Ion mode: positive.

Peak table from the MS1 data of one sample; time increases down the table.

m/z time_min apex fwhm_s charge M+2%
467.063 3.32 9.4e1 3 - -
470.076 3.32 9.0e1 2 - -
381.132 3.32 6.0e1 4 - -
351.097 3.32 4.0e1 5 - -
648.871 3.32 2.5e1 5 - -
546.009 3.33 8.0e1 3 - -
239.043 3.33 4.5e1 3 - -
498.163 3.33 3.5e1 2 - -
427.020 3.33 2.9e1 4 - -
449.065 3.33 2.5e1 4 - -
717.019 3.33 2.4e1 3 - -
259.119 3.34 7.1e1 3 - -
425.025 3.34 6.4e1 4 - -
303.998 3.34 5.8e1 3 - -
667.034 3.34 4.4e1 3 - -
236.946 3.34 3.7e1 4 - -
367.089 3.34 3.3e1 3 - -
145.050 3.34 3.0e1 4 - -
223.057 3.34 2.9e1 3 - -
350.087 3.34 2.8e1 4 - -
478.979 3.34 2.8e1 4 - -
385.095 3.34 2.5e1 4 - -
304.002 3.35 5.0e1 4 - -
146.061 3.35 2.6e1 11 - -
352.078 3.36 5.4e1 3 - -
134.059 3.37 2.4e1 3 - -
140.994 3.37 9.8e1 5 - -
381.833 3.39 2.5e1 6 - -
297.079 3.40 4.7e1 15 - -
142.992 3.41 4.0e1 5 - -
300.858 3.41 2.3e1 7 - -
147.936 3.42 6.2e1 6 - -
380.836 3.42 4.2e1 3 - -
384.838 3.42 3.8e1 9 - -
249.084 3.42 9.3e1 3 - -
382.838 3.42 4.6e1 5 - -
341.813 3.42 2.3e1 10 - -
399.157 3.44 5.7e1 2 - -
125.967 3.44 5.3e1 3 - -
386.840 3.44 3.5e1 6 - -
281.052 3.44 2.4e1 4 - -
155.967 3.44 2.3e1 18 - -
383.832 3.45 3.6e1 5 - -
379.837 3.46 2.4e1 11 - -
156.977 3.47 2.7e1 4 - -
116.961 3.48 3.8e1 7 - -
279.130 3.48 3.5e1 2 - -
449.101 3.49 1.0e2 3 - -
114.958 3.49 6.2e1 10 - -
142.989 3.49 4.7e1 9 - -
178.990 3.49 4.5e1 27 - -
612.160 3.49 4.1e1 3 - -
128.950 3.50 5.5e1 12 - -
383.834 3.50 3.5e1 13 - -
118.959 3.50 2.3e1 11 - -
119.957 3.51 3.1e1 10 - -
153.959 3.52 2.3e1 25 - -
108.962 3.53 2.9e1 31 - -
281.048 3.53 2.4e1 6 - -
130.158 3.56 5.2e1 4 - -
386.835 3.56 3.1e1 6 - -
384.832 3.57 4.1e1 10 - -
382.832 3.57 3.9e1 13 - -
389.211 3.57 3.2e1 3 - -
377.835 3.58 2.3e1 4 - -
174.953 3.59 2.3e1 6 - -
112.015 3.59 4.0e1 3 - -
507.053 3.61 1.0e2 5 1 -
231.025 3.61 9.9e1 2 - -
128.950 3.61 6.0e1 77 - -
325.002 3.61 5.5e1 3 - -
187.928 3.61 2.4e1 5 - -
124.958 3.62 2.6e1 7 - -
114.073 3.62 2.3e1 3 - -
100.958 3.63 3.0e1 7 - -
380.831 3.64 3.1e1 3 - -
386.828 3.65 2.4e1 8 - -
114.957 3.66 4.5e1 4 - -
337.134 3.66 3.1e1 3 - -
836.142 3.67 5.9e1 3 1 -
1539.344 3.68 9.8e1 2 - -
440.141 3.68 9.4e1 3 - -
653.075 3.68 9.3e1 3 - -
649.072 3.68 8.3e1 4 1 -
771.679 3.68 4.4e1 3 - -
419.577 3.68 3.8e1 3 - -
866.099 3.68 3.8e1 3 - -
648.066 3.69 8.8e1 4 - -
287.050 3.69 5.9e1 3 - -
149.020 3.69 3.0e1 6 - -
186.978 3.70 8.3e1 7 - -
142.988 3.71 4.2e1 5 - -
119.959 3.71 3.4e1 21 - -
297.078 3.72 4.5e1 34 - -
383.835 3.72 3.6e1 13 - -
381.834 3.73 2.3e1 10 - -
481.980 3.74 9.6e1 4 - -
182.059 3.75 4.6e1 3 - -
384.837 3.75 3.6e1 8 - -
207.063 3.76 8.4e1 3 - -
149.932 3.76 6.4e1 26 - -
177.052 3.76 5.3e1 13 - -
383.835 3.76 3.6e1 13 - -
517.087 3.77 4.1e1 2 - -
379.837 3.77 2.6e1 9 - -
380.832 3.78 4.4e1 10 - -
505.177 3.78 2.7e1 3 - -
182.960 3.79 6.3e1 24 - -
385.836 3.79 3.0e1 11 - -
408.122 3.80 5.1e1 3 - -
469.149 3.81 4.8e1 2 - -
456.144 3.81 8.9e1 3 - -
178.987 3.81 4.6e1 8 - -
281.047 3.81 2.6e1 3 - -
304.002 3.82 5.8e1 3 - -
333.020 3.82 4.8e1 3 - -
233.080 3.83 9.8e1 3 - -
610.209 3.83 4.2e1 3 - -
126.967 3.83 3.2e1 18 - -
149.022 3.85 3.7e1 19 - -
161.079 3.86 1.0e2 4 - -
532.993 3.86 9.9e1 2 - -
415.111 3.86 7.4e1 3 - -
431.104 3.86 6.9e1 3 - -
336.006 3.86 5.2e1 4 - -
381.104 3.86 3.2e1 3 - -
384.843 3.86 2.8e1 5 - -
269.054 3.87 4.5e1 3 - -
185.069 3.87 3.7e1 3 - -
540.978 3.88 5.3e1 4 - -
384.834 3.89 2.5e1 5 - -
207.062 3.90 7.1e1 3 - -
223.061 3.90 3.0e1 4 - -
101.506 3.92 7.7e1 95 - -
380.838 3.94 2.7e1 7 - -
142.988 3.95 4.9e1 20 - -
524.152 3.96 7.0e1 2 - -
100.956 3.96 2.9e1 23 - -
354.116 3.96 2.7e1 2 - -
385.841 3.96 2.4e1 12 - -
140.991 3.97 1.0e2 5 - -
177.051 3.97 5.2e1 16 - -
114.958 3.97 5.0e1 26 - -
436.122 3.97 5.1e1 3 - -
116.960 3.97 3.5e1 14 - -
381.834 3.97 2.4e1 4 - -
384.838 3.98 3.3e1 4 - -
382.841 3.98 3.3e1 6 - -
380.829 3.98 3.1e1 3 - -
108.961 3.99 2.3e1 15 - -
153.957 3.99 2.3e1 17 - -
178.988 4.01 5.0e1 7 - -
297.073 4.01 3.5e1 4 - -
149.022 4.02 3.8e1 18 - -
133.930 4.02 2.4e1 13 - -
186.979 4.03 7.7e1 9 - -
114.961 4.03 4.7e1 7 - -
538.186 4.03 2.5e1 4 - -
757.208 4.04 5.9e1 4 - -
510.171 4.05 8.2e1 3 - -
359.141 4.05 3.2e1 3 - -
126.966 4.06 2.9e1 7 - -
494.141 4.07 8.7e1 3 - -
251.090 4.07 4.1e1 4 - -
383.836 4.07 2.8e1 4 - -
133.974 4.08 5.1e1 142 - -
207.063 4.09 4.6e1 3 - -
354.111 4.10 5.6e1 4 - -
537.184 4.10 3.8e1 3 - -
1343.355 4.10 3.0e1 5 - -
144.029 4.10 3.0e1 2 - -
200.091 4.11 5.1e1 3 - -
126.963 4.12 2.8e1 6 - -
193.046 4.13 3.8e1 3 - -
102.505 4.13 2.4e1 9 - -
140.991 4.13 1.0e2 4 - -
182.964 4.13 5.6e1 6 - -
267.935 4.13 3.2e1 3 - -
112.956 4.13 2.9e1 22 - -
139.986 4.14 8.2e1 7 - -
265.939 4.14 6.3e1 2 - -
105.036 4.15 6.6e1 3 - -
269.916 4.15 2.8e1 3 - -
236.068 4.18 3.6e1 3 - -
236.413 4.19 4.1e1 3 - -
1084.195 4.19 3.0e1 3 - -
491.022 4.20 7.5e1 4 - -
700.072 4.20 5.2e1 3 - -
644.066 4.20 3.8e1 4 - -
532.037 4.20 3.8e1 4 - -
507.017 4.20 3.0e1 4 - -
651.088 4.21 9.9e1 4 - -
633.119 4.21 8.2e1 3 - -
687.055 4.21 5.6e1 2 1 -
530.056 4.21 5.6e1 4 - -
145.045 4.21 3.3e1 3 - -
326.039 4.21 3.0e1 3 - -
723.042 4.21 2.6e1 4 - -
273.522 4.21 2.5e1 3 - -
379.049 4.22 7.0e1 3 - -
